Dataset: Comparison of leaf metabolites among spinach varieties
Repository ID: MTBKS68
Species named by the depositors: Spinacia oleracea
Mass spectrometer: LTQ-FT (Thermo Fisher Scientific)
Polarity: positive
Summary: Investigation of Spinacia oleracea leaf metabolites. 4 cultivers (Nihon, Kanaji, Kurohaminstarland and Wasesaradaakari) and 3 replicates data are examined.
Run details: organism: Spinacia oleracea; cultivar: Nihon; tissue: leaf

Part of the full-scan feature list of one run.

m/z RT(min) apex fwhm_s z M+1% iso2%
541.317 2.39 4.6e3 15 - - -
188.019 2.45 1.5e4 15 - - -
189.018 2.45 1.3e4 14 - - -
394.313 2.45 5.0e3 14 - - -
570.336 2.50 3.6e3 10 - - -
304.637 2.53 1.2e4 14 2 40 -
188.019 2.56 1.9e4 23 - - -
810.348 2.56 1.9e4 34 2 93 -
609.243 2.56 1.5e4 21 - - -
376.023 2.56 8.4e3 24 - - -
570.312 2.56 4.7e3 35 - - -
553.585 2.56 3.6e3 14 - - -
553.931 2.59 1.6e4 96 3 52 -
1361.768 2.59 9.5e3 56 - - -
394.302 2.59 6.4e3 14 - - -
611.271 2.59 6.4e3 40 - - -
545.945 2.62 7.3e3 15 - - -
359.748 2.65 7.1e3 30 - - -
540.628 2.65 5.0e3 59 - - -
553.247 2.65 3.4e3 20 - - -
541.616 2.68 1.3e4 17 - - -
540.599 2.68 1.0e4 21 - - -
608.269 2.72 6.8e3 29 - - -
844.461 2.72 5.6e3 12 - - -
610.268 2.75 2.0e4 25 - - -
189.018 2.75 1.9e4 22 - - -
415.449 2.75 1.3e4 29 - - -
117.590 2.75 8.3e3 40 - - -
570.813 2.78 4.8e3 17 - - -
308.001 2.81 4.5e4 59 1 14 76
415.198 2.81 2.7e4 30 - - -
834.411 2.81 7.5e3 20 - - -
1219.566 2.81 5.8e3 29 - - -
810.813 2.81 4.3e3 23 - - -
188.019 2.84 1.8e4 12 - - -
810.953 2.84 1.5e4 15 2 59 -
376.023 2.84 1.3e4 17 - - -
810.973 2.84 6.4e3 23 - - -
405.216 2.84 5.7e3 35 - - -
1080.892 2.87 9.8e3 22 - - -
469.354 2.87 8.2e3 40 - - -
1081.226 2.87 7.3e3 15 - - -
189.018 2.98 2.1e4 21 - - -
117.590 2.98 9.2e3 17 - - -
810.470 2.98 8.7e3 20 - - -
189.020 2.98 6.3e3 13 - - -
405.468 2.98 4.7e3 17 - - -
117.591 2.98 3.3e3 22 - - -
236.179 2.98 2.9e3 10 - - -
376.030 3.01 4.9e4 149 - - -
810.451 3.01 2.0e4 12 - - -
405.461 3.01 1.1e4 78 - - -
304.637 3.01 1.1e4 17 - - -
812.922 3.01 6.5e3 37 - - -
405.219 3.01 5.0e3 24 - - -
188.019 3.03 1.8e4 24 - - -
641.272 3.03 6.6e3 27 - - -
1139.656 3.03 6.3e3 42 - - -
811.349 3.03 5.7e3 66 - - -
307.997 3.03 3.4e3 18 - - -
562.838 3.06 1.2e4 31 - - -
539.608 3.06 8.1e3 14 - - -
812.304 3.06 5.1e3 20 - - -
810.347 3.13 1.3e4 8 - - -
380.026 3.13 7.9e3 12 - - -
381.041 3.13 3.4e3 20 - - -
610.267 3.17 1.5e4 10 - - -
359.744 3.20 1.0e4 12 - - -
579.271 3.20 7.0e3 23 - - -
269.813 3.23 1.1e4 85 - - -
540.935 3.23 7.9e3 46 3 74 -
269.809 3.23 7.8e3 25 - - -
539.615 3.29 9.7e3 14 - - -
811.940 3.29 8.7e3 52 - - -
570.311 3.29 5.5e3 32 - - -
235.182 3.32 2.6e4 8 - - -
235.179 3.43 4.1e4 70 - - -
309.998 3.43 3.1e4 12 - - -
1361.264 3.43 1.3e4 44 - - -
986.310 3.43 1.1e4 37 - - -
308.001 3.46 4.0e4 16 - - -
751.070 3.46 1.1e4 35 - - -
469.354 3.46 7.9e3 21 - - -
1139.656 3.46 7.5e3 13 - - -
811.350 3.46 7.2e3 34 - - -
188.019 3.49 2.1e4 19 - - -
405.210 3.49 1.5e4 58 - - -
1080.555 3.49 8.9e3 44 - - -
405.216 3.49 4.6e3 36 - - -
359.751 3.52 1.3e4 49 - - -
405.215 3.52 5.8e3 24 - - -
611.299 3.52 4.5e3 15 - - -
641.271 3.58 9.9e3 27 - - -
1361.765 3.58 9.8e3 15 - - -
376.042 3.63 5.1e4 22 - - -
811.898 3.63 5.0e3 19 - - -
394.320 3.69 8.9e3 22 - - -
818.399 3.69 7.3e3 14 - - -
1080.886 3.72 1.1e4 14 - - -
540.628 3.72 5.4e3 15 - - -
308.001 3.75 3.9e4 31 - - -
378.027 3.75 3.5e4 107 - - -
188.019 3.75 1.9e4 55 - - -
415.198 3.75 1.7e4 24 - - -
415.449 3.75 1.4e4 17 - - -
376.050 3.75 5.9e3 19 - - -
378.020 3.75 5.5e3 15 - - -
810.348 3.78 1.8e4 46 - - -
610.268 3.78 1.7e4 48 - - -
304.637 3.78 1.4e4 44 - - -
625.276 3.78 1.0e4 93 - - -
376.023 3.78 8.0e3 25 - - -
579.270 3.78 7.4e3 35 - - -
547.935 3.81 8.7e3 25 - - -
236.184 3.85 3.8e4 8 - - -
188.021 3.88 6.8e3 24 - - -
1125.686 3.88 6.3e3 19 - - -
304.637 3.91 1.2e4 11 - - -
609.243 3.91 1.2e4 21 - - -
540.931 3.91 6.4e3 12 - - -
570.326 3.94 4.9e4 138 - - -
829.890 3.97 1.1e4 47 - - -
570.812 3.97 5.4e3 30 - - -
539.623 4.00 1.3e4 146 - - -
359.745 4.00 1.0e4 21 - - -
405.460 4.03 1.2e4 60 - - -
394.314 4.03 9.1e3 36 - - -
405.465 4.03 6.8e3 12 - - -
810.309 4.08 5.1e3 14 - - -
235.179 4.11 5.1e4 48 - - -
1361.763 4.11 1.3e4 11 - - -
810.936 4.14 4.1e4 55 - - -
304.643 4.14 1.8e4 12 - - -
304.637 4.14 9.0e3 10 - - -
562.838 4.14 8.7e3 16 - - -
553.250 4.14 5.5e3 35 - - -
548.270 4.17 1.4e4 22 - - -
611.271 4.20 4.6e3 14 - - -
553.929 4.23 1.3e4 16 - - -
377.032 4.23 4.6e3 18 - - -
189.018 4.34 1.7e4 33 - - -
539.611 4.37 1.2e4 62 - - -
818.875 4.37 6.0e3 14 - - -
553.931 4.40 1.8e4 46 - - -
1080.554 4.40 1.1e4 86 - - -
378.020 4.40 9.1e3 51 - - -
188.021 4.40 7.5e3 22 - - -
811.453 4.40 7.3e3 18 - - -
405.209 4.43 1.8e4 43 - - -
986.310 4.43 1.2e4 118 - - -
394.316 4.43 1.1e4 25 - - -
579.271 4.43 9.4e3 10 - - -
189.019 4.46 6.7e3 25 - - -
811.350 4.46 6.5e3 24 - - -
405.467 4.46 3.9e3 14 - - -
188.019 4.49 2.0e4 20 - - -
547.935 4.49 1.1e4 66 - - -
1116.057 4.49 6.4e3 21 - - -
309.998 4.54 3.5e4 24 - - -
382.029 4.54 2.3e4 49 - - -
610.268 4.54 1.9e4 27 - - -
571.329 4.54 1.7e4 142 - - -
304.637 4.54 1.5e4 25 - - -
819.417 4.54 1.0e4 25 - - -
751.070 4.54 7.7e3 31 - - -
810.292 4.54 5.0e3 14 - - -
189.018 4.57 1.7e4 19 - - -
609.243 4.57 1.2e4 13 - - -
1125.685 4.57 9.1e3 27 - - -
117.590 4.57 7.1e3 20 - - -
562.838 4.60 7.3e3 22 - - -
541.607 4.60 4.9e3 13 - - -
641.272 4.63 8.5e3 27 - - -
1080.889 4.63 7.7e3 13 - - -
1219.566 4.69 8.7e3 29 - - -
377.032 4.69 3.3e3 15 - - -
541.616 4.72 1.0e4 29 - - -
188.019 4.76 2.1e4 30 - - -
610.267 4.76 2.0e4 22 - - -
311.995 4.76 1.3e4 41 - - -
377.035 4.76 6.0e3 56 - - -
540.602 4.82 2.0e4 15 - - -
189.019 4.82 1.9e4 21 - - -
811.349 4.82 4.8e3 9 - - -
405.218 4.82 4.7e3 16 - - -
609.243 4.88 1.2e4 36 - - -
819.418 4.88 1.1e4 24 - - -
189.018 4.91 2.0e4 14 - - -
405.209 4.91 1.5e4 37 - - -
755.064 4.91 1.3e4 124 - - -
304.637 4.91 9.5e3 25 - - -
405.452 4.94 1.1e4 31 - - -
269.814 4.94 9.0e3 51 - - -
1361.266 4.99 1.4e4 117 - - -
405.202 4.99 1.3e4 49 - - -
359.751 4.99 1.2e4 58 - - -
579.271 4.99 8.5e3 37 - - -
309.004 4.99 6.9e3 22 - - -
405.461 5.02 1.1e4 46 - - -
562.336 5.05 1.7e4 74 - - -
